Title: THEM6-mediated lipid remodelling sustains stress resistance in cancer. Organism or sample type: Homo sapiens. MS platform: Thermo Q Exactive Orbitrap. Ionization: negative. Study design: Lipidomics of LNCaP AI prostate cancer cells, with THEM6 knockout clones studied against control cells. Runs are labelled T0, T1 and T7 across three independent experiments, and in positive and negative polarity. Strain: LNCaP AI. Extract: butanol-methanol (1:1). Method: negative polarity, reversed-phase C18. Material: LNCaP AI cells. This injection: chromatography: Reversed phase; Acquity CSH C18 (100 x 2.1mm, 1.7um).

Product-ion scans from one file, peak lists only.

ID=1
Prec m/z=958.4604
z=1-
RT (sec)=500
#Product m/z	height
96.969	0.110
192.932	0.088
198.918	0.108
210.803	0.099
216.928	0.147
219.831	0.105
227.116	0.080
275.216	0.088
279.233	1.000
281.249	0.440
333.942	0.096
363.999	0.111
374.307	0.086
740.527	0.453
746.754	0.097
860.483	0.177
937.617	0.098
END

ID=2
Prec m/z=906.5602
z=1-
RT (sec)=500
#Product m/z	height
78.959	0.370
96.970	1.000
506.513	0.084
804.639	0.081
859.951	0.070
END

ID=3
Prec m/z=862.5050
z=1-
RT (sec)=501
#Product m/z	height
115.947	0.075
116.919	0.084
257.229	0.164
281.248	0.119
283.265	0.970
301.218	1.000
303.234	0.288
677.920	0.083
764.530	0.542
END

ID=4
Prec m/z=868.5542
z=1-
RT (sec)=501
#Product m/z	height
68.881	0.049
78.959	0.295
92.125	0.049
96.970	1.000
133.864	0.064
138.850	0.044
145.857	0.059
653.851	0.051
789.656	0.055
END

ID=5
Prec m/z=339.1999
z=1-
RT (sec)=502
#Product m/z	height
58.944	0.017
164.940	0.024
184.176	0.023
217.057	0.023
339.200	1.000
END

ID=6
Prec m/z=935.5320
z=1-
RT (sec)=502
#Product m/z	height
96.960	0.341
96.970	0.066
106.934	0.049
241.012	0.097
255.234	0.180
283.265	0.203
318.085	0.050
419.256	0.106
581.314	0.055
837.554	1.000
END

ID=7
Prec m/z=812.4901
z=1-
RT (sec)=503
#Product m/z	height
78.959	0.090
96.970	0.146
152.996	0.181
253.218	0.252
255.233	0.314
279.233	1.000
281.248	0.136
283.265	0.272
303.233	0.317
305.250	0.097
419.259	0.114
437.269	0.032
466.330	0.044
714.510	0.284
725.518	0.135
752.560	0.090
END

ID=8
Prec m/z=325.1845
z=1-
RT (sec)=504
#Product m/z	height
90.870	0.007
167.926	0.007
183.013	0.024
325.185	1.000
END

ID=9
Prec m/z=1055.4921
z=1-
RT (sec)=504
#Product m/z	height
112.967	0.036
152.996	0.043
255.233	0.149
283.264	0.140
335.397	0.046
515.762	0.038
581.313	0.052
837.554	1.000
END

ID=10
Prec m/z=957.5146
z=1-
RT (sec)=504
#Product m/z	height
118.025	0.079
138.877	0.086
241.011	0.114
255.234	0.172
283.264	0.469
316.843	0.100
327.334	0.084
581.306	0.113
685.894	0.087
837.555	1.000
END

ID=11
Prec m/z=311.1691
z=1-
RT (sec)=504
#Product m/z	height
63.966	0.006
85.992	0.005
139.863	0.006
183.012	0.033
261.815	0.006
311.169	1.000
END

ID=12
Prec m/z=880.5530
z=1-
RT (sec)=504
#Product m/z	height
78.959	0.317
96.970	1.000
101.096	0.053
129.980	0.051
134.879	0.047
139.833	0.052
197.207	0.057
430.106	0.062
END
